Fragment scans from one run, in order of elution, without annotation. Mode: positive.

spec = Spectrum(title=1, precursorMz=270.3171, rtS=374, msms={93.0717: 4, 97.9915: 6, 109.0616: 6, 114.0416: 9, 121.0512: 7, 131.0016: 3, 132.9635: 8, 151.0247: 6, 173.9201: 6, 180.9531: 5, 181.0027: 5, 182.1640: 9, 183.0118: 7, 185.0670: 6, 186.1167: 8, 186.2222: 28, 186.9185: 5, 190.0195: 4, 190.9575: 4, 223.9098: 9, 227.0766: 6, 231.1352: 9, 239.0631: 10, 270.3171: 100})

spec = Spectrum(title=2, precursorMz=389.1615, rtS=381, msms={91.0535: 21, 92.0544: 6, 101.0405: 4, 105.0725: 4, 115.9666: 4, 123.0699: 5, 128.9495: 5, 131.0013: 4, 153.0360: 4, 162.9237: 4, 167.9912: 4, 171.0656: 5, 181.0168: 4, 195.0465: 6, 211.0244: 33, 212.0266: 5, 213.0243: 12, 229.0365: 40, 229.9898: 4, 230.0373: 10, 231.0327: 4, 247.0447: 100, 248.0471: 21, 249.0446: 16, 250.8616: 4, 253.1110: 4, 269.0436: 12, 272.0240: 5, 287.0565: 33, 305.0646: 33, 307.0455: 6, 307.1024: 4, 323.0796: 29, 324.0757: 18, 326.0511: 6, 386.2854: 4})

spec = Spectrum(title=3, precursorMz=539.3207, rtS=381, msms={120.9835: 3, 123.1107: 3, 179.0824: 3, 180.0406: 2, 184.8900: 3, 185.0334: 2, 194.9257: 2, 198.9596: 3, 229.0794: 2, 247.1562: 2, 250.1807: 3, 254.2112: 2, 257.0008: 3, 278.1397: 3, 283.2593: 16, 285.0056: 3, 294.2161: 2, 328.6740: 2, 340.3222: 14, 350.8492: 2, 355.3152: 5, 359.1350: 3, 364.2976: 2, 366.3377: 4, 377.2711: 3, 404.0222: 2, 413.0107: 2, 449.2665: 3, 449.8638: 3, 450.9174: 2, 461.2476: 2, 471.7957: 3, 477.5748: 2, 485.2659: 3, 487.7945: 2, 539.3183: 100})

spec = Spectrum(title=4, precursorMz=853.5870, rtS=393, msms={200.9515: 9, 242.9573: 7, 288.0100: 11, 310.8364: 13, 313.0380: 14, 336.7576: 7, 351.1525: 12, 357.1465: 8, 368.7297: 9, 378.9164: 7, 388.0180: 8, 417.2014: 9, 432.7772: 7, 436.1441: 7, 448.9727: 9, 458.7304: 9, 479.2721: 7, 498.3072: 12, 509.0566: 7, 513.1209: 7, 538.8470: 10, 544.3505: 6, 554.8600: 8, 575.9568: 7, 576.5129: 7, 612.0795: 8, 621.7929: 11, 666.5019: 7, 670.5935: 10, 671.6349: 7, 709.8140: 8, 734.9233: 6, 739.4913: 11, 772.5800: 8, 812.2363: 7, 853.5856: 100})

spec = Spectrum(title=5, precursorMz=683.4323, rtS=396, msms={85.0628: 9, 87.0553: 9, 126.0621: 10, 149.0415: 9, 154.0511: 8, 184.8903: 8, 188.0528: 12, 219.0918: 14, 259.0578: 9, 281.0386: 10, 288.1565: 9, 294.9505: 7, 307.8737: 7, 319.2234: 13, 324.8065: 9, 329.1671: 7, 331.1647: 10, 337.1643: 10, 345.2444: 10, 355.2436: 8, 355.2732: 6, 379.2012: 12, 388.1144: 10, 429.3481: 8, 456.2766: 10, 465.0904: 7, 485.1645: 12, 488.2774: 8, 507.0247: 6, 547.3741: 6, 585.2689: 8, 597.3069: 15, 612.9875: 7, 615.1218: 8, 670.0721: 9, 683.4370: 100})

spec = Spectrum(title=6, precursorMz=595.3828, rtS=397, msms={93.0289: 8, 111.0358: 7, 112.0695: 7, 123.0770: 7, 135.0046: 9, 153.0524: 7, 184.0755: 6, 184.8828: 6, 192.9675: 5, 229.1318: 13, 239.0468: 6, 242.0407: 7, 253.9204: 9, 261.1566: 7, 271.1459: 10, 283.2670: 9, 284.2650: 6, 285.8498: 7, 296.0396: 7, 311.2451: 9, 312.0048: 6, 313.1371: 5, 324.2249: 9, 331.1783: 8, 341.2421: 7, 371.1647: 5, 393.2113: 9, 410.1082: 6, 443.2081: 9, 453.2426: 6, 475.2687: 8, 499.3246: 6, 521.3813: 9, 552.1611: 7, 554.2846: 6, 595.3885: 100})

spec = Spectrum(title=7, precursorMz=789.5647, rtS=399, msms={81.0702: 4, 123.0761: 6, 174.9390: 4, 181.0815: 5, 184.0742: 100, 185.0772: 28, 186.0783: 5, 189.0438: 6, 225.1161: 4, 226.9001: 5, 229.1567: 4, 248.2068: 5, 274.0861: 5, 274.2622: 6, 281.0019: 5, 293.8411: 6, 310.9368: 12, 329.0420: 5, 339.2856: 4, 345.2038: 4, 350.8863: 6, 397.0149: 5, 415.2672: 4, 455.1091: 7, 467.1259: 6, 503.3070: 4, 517.0416: 4, 517.3524: 5, 577.8372: 5, 610.6019: 4, 665.2988: 4, 671.2128: 5, 706.4267: 4, 719.3060: 4, 786.5227: 6, 789.5625: 70})

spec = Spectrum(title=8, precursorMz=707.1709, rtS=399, msms={81.0705: 8, 89.0439: 9, 90.9783: 9, 99.1085: 6, 107.9639: 6, 108.0831: 8, 160.0681: 6, 184.0742: 100, 184.8842: 5, 185.0748: 16, 215.0924: 5, 217.0797: 7, 219.1327: 8, 224.0627: 7, 238.9897: 7, 277.9122: 6, 288.9991: 6, 318.8791: 7, 345.2479: 11, 365.1426: 5, 368.8709: 6, 373.0947: 6, 393.2828: 5, 398.4252: 11, 438.1992: 6, 564.5432: 9, 565.5526: 8, 567.2457: 5, 591.2352: 6, 598.9422: 6, 639.4105: 9, 640.3893: 6, 653.0360: 8, 679.9500: 8, 704.9452: 6, 707.1634: 90})

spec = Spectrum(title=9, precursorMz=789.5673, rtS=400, msms={107.9686: 4, 184.0730: 100, 185.0772: 4, 217.0251: 4, 264.8560: 4, 279.2694: 4, 308.0116: 4, 319.2262: 3, 321.2429: 6, 327.8167: 4, 361.1891: 4, 507.2701: 3, 523.2068: 4, 621.1264: 3, 629.7734: 3, 669.5289: 4, 727.4713: 4, 789.5654: 18})

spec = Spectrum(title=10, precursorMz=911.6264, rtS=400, msms={104.1073: 7, 184.0717: 10, 193.0331: 4, 277.1589: 9, 292.9757: 5, 305.9734: 10, 349.2344: 6, 393.2061: 8, 420.8177: 6, 500.1492: 6, 516.2098: 6, 521.0298: 5, 547.3502: 5, 590.9765: 4, 597.0677: 4, 615.6003: 4, 631.6335: 5, 640.9413: 5, 650.6235: 6, 685.4272: 4, 701.7883: 5, 710.9361: 8, 715.2947: 7, 720.9090: 7, 757.0733: 5, 771.0310: 5, 771.6007: 6, 780.5844: 6, 794.5560: 5, 821.1816: 6, 833.4037: 5, 845.9796: 5, 854.6678: 7, 871.4116: 4, 883.2755: 8, 911.6306: 100})

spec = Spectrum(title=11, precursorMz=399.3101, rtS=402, msms={83.0587: 4, 95.0861: 11, 115.9638: 14, 116.9768: 8, 117.9608: 7, 120.9854: 3, 125.0977: 7, 131.9751: 5, 150.9068: 5, 159.0223: 8, 182.8962: 6, 185.0834: 8, 191.0181: 6, 192.9801: 4, 195.1151: 7, 210.1904: 8, 214.0308: 5, 231.0627: 4, 238.0984: 6, 244.9240: 5, 252.2757: 7, 265.2673: 5, 298.2745: 31, 373.9705: 12, 397.3379: 6, 399.3083: 100})

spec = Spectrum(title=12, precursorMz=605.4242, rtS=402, msms={82.9447: 7, 90.9757: 5, 96.9183: 6, 97.0277: 6, 109.0989: 4, 135.1204: 5, 161.0986: 5, 165.0853: 5, 200.9574: 18, 235.1718: 5, 239.2450: 6, 242.8391: 3, 251.0377: 5, 252.8702: 3, 278.8284: 4, 305.8525: 4, 335.8167: 3, 336.9409: 7, 345.2521: 6, 356.1661: 7, 383.0504: 6, 388.0224: 6, 448.1478: 3, 461.2643: 7, 467.3778: 5, 471.4030: 5, 512.3243: 5, 537.2537: 7, 543.0517: 4, 546.3329: 5, 563.3872: 5, 590.5991: 4, 602.4777: 5, 603.1284: 8, 605.4241: 100})

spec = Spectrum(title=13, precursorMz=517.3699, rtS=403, msms={80.9496: 3, 95.0839: 5, 104.1092: 6, 109.1009: 4, 164.9111: 4, 178.9642: 4, 181.0937: 4, 184.0739: 12, 184.8963: 3, 189.0201: 4, 213.0595: 3, 215.9385: 3, 218.9106: 4, 225.0531: 3, 226.9554: 3, 238.8962: 3, 252.2772: 7, 256.9564: 4, 264.1173: 3, 264.2660: 7, 265.3130: 3, 283.0833: 3, 284.2623: 3, 293.9748: 4, 306.1767: 3, 328.8270: 5, 343.2168: 3, 353.8410: 4, 383.0657: 3, 415.2166: 5, 437.3403: 4, 438.2111: 3, 447.3029: 3, 501.1479: 3, 515.3614: 3, 517.3698: 100})

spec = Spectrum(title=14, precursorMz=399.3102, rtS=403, msms={76.0383: 5, 81.0714: 6, 115.9634: 4, 117.9584: 7, 136.1213: 6, 140.0643: 10, 154.9698: 8, 184.0743: 10, 184.8884: 13, 209.0816: 6, 243.9407: 5, 273.9395: 8, 296.3307: 4, 297.2550: 4, 298.2705: 11, 299.2640: 8, 313.9435: 6, 337.9837: 8, 343.2220: 4, 397.2519: 9, 399.3102: 100})

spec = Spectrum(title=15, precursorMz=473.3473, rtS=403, msms={109.0969: 5, 128.9520: 4, 133.9870: 3, 142.9388: 3, 174.0116: 4, 184.8922: 3, 200.9465: 3, 203.9619: 3, 213.0535: 2, 214.9356: 3, 216.9352: 5, 227.9361: 3, 236.9967: 3, 242.8493: 3, 251.0431: 20, 252.0581: 3, 271.9934: 3, 273.1541: 2, 297.0391: 3, 303.0507: 3, 307.1067: 5, 308.1026: 6, 316.2586: 4, 323.2452: 3, 363.1721: 11, 363.9680: 3, 364.1787: 10, 381.1940: 5, 386.2088: 4, 419.2150: 3, 436.2685: 3, 454.5009: 3, 455.6754: 3, 470.3761: 4, 471.2385: 3, 473.3452: 100})

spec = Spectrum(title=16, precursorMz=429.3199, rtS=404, msms={90.9744: 6, 158.9693: 6, 161.1330: 7, 184.8883: 6, 189.1594: 5, 209.1523: 9, 217.9986: 4, 260.1305: 10, 315.1121: 5, 319.2305: 4, 320.8661: 4, 326.2989: 5, 371.2305: 7, 411.2520: 6, 429.3164: 100})

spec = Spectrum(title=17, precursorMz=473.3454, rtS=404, msms={80.9468: 15, 115.0372: 10, 117.9672: 9, 163.9139: 8, 172.0241: 8, 172.1265: 6, 183.1792: 9, 200.9459: 7, 211.0962: 8, 235.1286: 7, 240.8502: 11, 250.1745: 5, 251.0470: 66, 252.0505: 31, 269.0580: 12, 281.1087: 5, 294.7964: 6, 295.2402: 10, 307.1072: 30, 307.6803: 4, 308.1120: 11, 330.2361: 6, 363.1733: 34, 364.1728: 23, 365.1755: 13, 408.2085: 11, 430.9665: 8, 433.0166: 6, 433.2145: 10, 437.2615: 6, 453.3455: 5, 470.4814: 8, 471.2612: 9, 471.3995: 6, 473.3458: 100})

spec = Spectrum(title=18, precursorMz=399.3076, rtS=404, msms={86.0932: 5, 103.0556: 6, 115.9679: 6, 116.9608: 5, 119.9553: 10, 123.0733: 5, 129.1729: 5, 133.0992: 4, 133.9730: 5, 141.1228: 6, 153.1316: 6, 170.9921: 5, 184.8918: 5, 187.0643: 5, 191.1772: 5, 213.0652: 5, 213.0878: 4, 259.1594: 7, 274.0912: 5, 286.9352: 3, 298.2762: 12, 305.1748: 7, 311.2271: 3, 316.1581: 6, 333.9488: 4, 334.2791: 3, 341.1618: 3, 343.2429: 4, 386.9998: 5, 388.1968: 4, 388.8926: 3, 399.3120: 100})

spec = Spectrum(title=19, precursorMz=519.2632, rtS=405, msms={132.9869: 6, 156.0281: 8, 179.0696: 6, 183.9615: 12, 184.0744: 25, 205.1884: 6, 209.0836: 12, 252.2702: 16, 253.0140: 10, 255.0826: 10, 258.0950: 13, 264.2719: 27, 265.2756: 21, 265.8914: 10, 279.0398: 9, 282.2781: 29, 292.8649: 7, 294.1514: 13, 337.2726: 7, 343.2477: 10, 363.1722: 15, 368.1271: 9, 378.1746: 7, 381.0627: 6, 390.2377: 6, 423.2337: 7, 428.2836: 10, 503.3392: 6, 517.3353: 20, 517.3699: 28, 517.7367: 8, 519.2644: 100})

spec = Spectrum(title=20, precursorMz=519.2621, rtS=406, msms={80.9457: 14, 82.9424: 16, 84.0890: 12, 90.9758: 12, 121.0658: 10, 129.9868: 11, 167.0577: 11, 177.1152: 8, 185.0741: 10, 213.0558: 10, 218.9175: 11, 237.9449: 14, 251.0460: 13, 256.1082: 12, 256.2668: 9, 264.2683: 86, 276.0996: 9, 282.2786: 21, 283.2823: 10, 301.0516: 9, 314.7623: 9, 315.1945: 8, 317.1725: 10, 320.1970: 11, 341.1900: 12, 344.2605: 12, 385.0587: 11, 386.9261: 10, 394.2198: 9, 415.0406: 9, 421.8364: 11, 459.2185: 10, 459.2459: 11, 461.3344: 16, 517.3673: 31, 519.2626: 100})

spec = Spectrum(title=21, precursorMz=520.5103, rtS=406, msms={109.1006: 17, 124.9984: 15, 151.0717: 16, 158.9963: 9, 184.0745: 37, 184.2104: 16, 185.0757: 12, 189.1547: 16, 200.9586: 17, 220.8721: 12, 230.8750: 17, 240.0946: 18, 252.2703: 18, 252.8717: 14, 253.0508: 13, 256.2588: 26, 258.1126: 14, 264.2701: 100, 265.2708: 15, 266.0768: 19, 282.2762: 10, 292.1445: 13, 337.2316: 13, 342.2053: 22, 366.0519: 14, 367.2816: 10, 378.0285: 16, 419.3065: 12, 443.2247: 25, 478.3154: 12, 479.3313: 19, 483.3277: 11, 503.0958: 13, 517.3066: 17, 517.3545: 23, 518.3436: 20})

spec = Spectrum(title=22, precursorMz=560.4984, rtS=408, msms={102.9747: 7, 137.0067: 7, 142.0728: 8, 184.8847: 6, 191.0937: 8, 196.0679: 9, 226.9424: 5, 240.2284: 9, 250.1798: 6, 251.1847: 6, 262.9833: 5, 269.1680: 7, 271.2458: 6, 282.2856: 9, 283.1160: 7, 287.1289: 8, 287.2025: 5, 303.1519: 9, 305.0435: 8, 307.9746: 5, 309.1320: 6, 310.8319: 6, 312.9906: 8, 313.3009: 4, 323.8725: 8, 333.2088: 6, 358.2025: 8, 358.2822: 5, 443.1439: 6, 472.1787: 9, 479.1689: 6, 487.9152: 4, 501.3732: 10, 519.2597: 6, 540.3442: 8, 560.4957: 100})

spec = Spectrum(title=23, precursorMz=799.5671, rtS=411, msms={94.0710: 4, 153.0895: 4, 184.0739: 34, 185.0742: 5, 200.9549: 4, 204.0842: 4, 245.1558: 5, 247.1746: 6, 264.2699: 9, 294.8687: 4, 306.7275: 5, 341.2940: 4, 353.2610: 4, 355.2135: 6, 355.2649: 100, 356.2671: 30, 357.3342: 6, 373.2686: 12, 423.2909: 4, 461.2819: 4, 467.2854: 5, 528.8145: 4, 535.1228: 3, 612.5604: 3, 620.5983: 4, 632.0739: 4, 659.5978: 4, 673.5035: 4, 682.5197: 4, 727.5377: 7, 728.5392: 4, 730.5577: 5, 746.5516: 5, 795.5649: 4, 797.4516: 3, 797.5225: 7})

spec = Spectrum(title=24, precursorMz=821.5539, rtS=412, msms={87.0979: 4, 184.0403: 3, 184.0735: 100, 185.0750: 7, 186.0793: 3, 282.2826: 5, 413.2642: 3, 638.6285: 4, 639.6101: 4, 640.6263: 4, 656.6308: 3, 821.5560: 78})

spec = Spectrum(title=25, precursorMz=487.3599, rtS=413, msms={80.9465: 12, 82.9420: 9, 123.0228: 7, 126.0370: 11, 127.0538: 10, 139.9871: 9, 157.0462: 7, 158.9687: 16, 173.0146: 9, 197.0827: 7, 211.0965: 9, 212.9285: 6, 218.9666: 10, 225.0226: 6, 262.9521: 6, 288.0952: 8, 292.1318: 10, 303.0748: 11, 304.0209: 8, 349.2083: 9, 373.1906: 9, 373.9291: 6, 403.8375: 9, 431.3058: 7, 445.0038: 11, 481.8490: 7, 484.3044: 6, 484.3431: 7, 487.3594: 100})

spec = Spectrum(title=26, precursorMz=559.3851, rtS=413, msms={80.9456: 9, 82.9441: 8, 83.0845: 10, 90.9625: 10, 92.0557: 10, 121.0982: 8, 123.0783: 9, 171.0047: 7, 206.1162: 10, 216.9214: 9, 224.9954: 7, 228.0142: 12, 243.9405: 9, 248.8808: 7, 264.2721: 7, 277.0919: 8, 279.2803: 7, 281.2747: 13, 284.9355: 12, 291.1095: 7, 291.1760: 9, 311.2924: 7, 315.2779: 6, 316.8413: 10, 342.9617: 8, 352.2913: 8, 360.3278: 7, 377.2678: 9, 387.1665: 8, 394.1464: 7, 431.2748: 6, 433.3685: 7, 502.9709: 11, 540.4667: 7, 543.4962: 7, 559.3839: 100})

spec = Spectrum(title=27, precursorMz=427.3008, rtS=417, msms={107.9669: 15, 113.0964: 11, 127.1148: 10, 128.0696: 8, 133.9782: 7, 153.1300: 12, 167.1024: 10, 184.0748: 7, 184.8852: 18, 185.0804: 10, 225.1077: 8, 226.9495: 28, 252.1261: 9, 257.0394: 7, 263.8624: 6, 266.2012: 8, 301.1418: 12, 313.2970: 9, 315.1187: 14, 315.1619: 16, 316.1179: 5, 317.1264: 9, 319.3021: 5, 324.2997: 6, 357.1443: 6, 369.3021: 9, 381.2785: 10, 385.2755: 7, 387.0460: 7, 395.2548: 8, 425.1685: 8, 425.2885: 60, 425.3691: 6, 425.4091: 8, 427.3042: 100})

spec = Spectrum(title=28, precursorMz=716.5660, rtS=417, msms={89.0608: 5, 91.0398: 11, 127.1125: 6, 184.0719: 75, 185.0816: 9, 220.8692: 6, 249.0760: 6, 252.2694: 56, 253.2795: 7, 264.2690: 100, 265.2736: 53, 282.2806: 33, 283.2804: 6, 312.8383: 6, 313.1414: 6, 335.0356: 5, 385.7778: 7, 404.9312: 6, 410.7696: 9, 436.1217: 6, 436.2832: 7, 459.9432: 7, 471.0727: 6, 507.4975: 11, 518.4946: 25, 519.4865: 6, 520.5056: 14, 576.3822: 6, 589.9724: 6, 593.1234: 7, 603.0712: 6, 612.0850: 7, 640.1035: 7, 673.6306: 7, 698.5694: 9, 713.5495: 6})

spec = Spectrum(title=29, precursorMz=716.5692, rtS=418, msms={89.0609: 5, 129.0914: 5, 135.1166: 5, 159.1044: 6, 162.9105: 5, 169.0539: 5, 184.0740: 43, 198.9678: 6, 210.1835: 5, 216.9286: 8, 226.9483: 5, 235.2517: 5, 239.2473: 7, 264.2384: 7, 264.2696: 100, 265.2704: 11, 282.2785: 15, 306.8887: 5, 306.9781: 5, 351.0091: 6, 359.1290: 4, 376.3214: 5, 385.7617: 6, 435.1987: 5, 450.1627: 5, 456.2250: 5, 471.2737: 5, 490.9588: 5, 506.4789: 6, 518.4874: 16, 519.4925: 16, 534.1595: 5, 536.5010: 15, 619.4051: 6, 713.3512: 5, 713.6239: 5})

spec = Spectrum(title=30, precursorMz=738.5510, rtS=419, msms={107.0875: 6, 126.0280: 8, 184.0734: 48, 185.0793: 20, 200.9505: 6, 204.0886: 7, 216.9242: 5, 226.9516: 7, 266.9780: 5, 279.2561: 6, 316.2127: 5, 357.7537: 8, 357.8954: 5, 380.1549: 6, 401.0818: 6, 407.1752: 8, 429.9634: 8, 469.8176: 7, 484.3339: 7, 486.1305: 5, 499.1285: 5, 547.0992: 6, 560.2050: 8, 570.8622: 7, 601.2950: 6, 605.3921: 5, 615.4951: 6, 673.4995: 8, 674.4927: 6, 691.5045: 5, 693.5114: 10, 735.5277: 5, 736.4849: 5, 736.6471: 7, 736.9271: 6, 738.5513: 100})

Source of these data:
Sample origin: Enterococcus faecium
MS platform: maXis
Study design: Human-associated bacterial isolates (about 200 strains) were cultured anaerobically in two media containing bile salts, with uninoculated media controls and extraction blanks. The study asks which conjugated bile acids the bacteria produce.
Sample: medium: fecal culture medium with bile salts; strain: Enterococcus faecium ERV102; extract: methanol; time: 72 h anaerobic incubation; material: bacterial culture; method: polar C18 reverse phase, positive ESI, maXis Q-ToF
Title: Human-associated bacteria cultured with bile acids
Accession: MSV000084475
